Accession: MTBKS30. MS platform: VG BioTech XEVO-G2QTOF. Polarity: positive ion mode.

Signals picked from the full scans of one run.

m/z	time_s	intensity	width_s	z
94.045	480	2.1e2	1	-
182.966	480	1.2e2	3	-
355.106	480	1.2e2	4	-
130.050	481	1.8e2	2	-
190.955	481	1.8e2	1	-
153.126	481	1.6e2	2	-
148.061	481	1.4e2	3	-
99.082	481	1.2e2	2	-
281.251	481	2.4e2	1	-
111.523	481	3.8e2	3	-
295.229	481	2.1e2	2	-
140.994	482	1.5e2	5	-
112.517	482	1.9e2	2	-
182.956	482	1.3e2	1	-
211.167	482	1.2e2	3	-
251.204	482	1.8e2	3	-
149.929	482	1.6e2	2	-
225.183	482	1.4e2	1	-
141.980	482	1.3e2	5	-
182.987	482	1.2e2	2	-
113.019	483	2.6e2	1	-
147.932	483	1.8e2	3	-
130.968	483	1.3e2	2	-
281.249	483	3.2e2	2	-
139.992	483	2.4e2	3	-
130.048	483	2.3e2	4	-
188.963	483	1.7e2	2	-
102.032	483	1.5e2	2	-
182.962	483	1.2e2	4	-
128.953	483	1.1e2	2	-
169.974	484	1.7e2	4	-
110.022	484	2.7e2	2	-
149.932	484	1.7e2	3	-
126.973	484	1.6e2	2	-
249.186	485	3.4e2	2	-
184.086	485	1.6e2	1	-
128.949	485	1.2e2	6	-
223.991	485	1.6e2	3	-
147.931	485	1.8e2	2	-
188.958	485	1.3e2	2	-
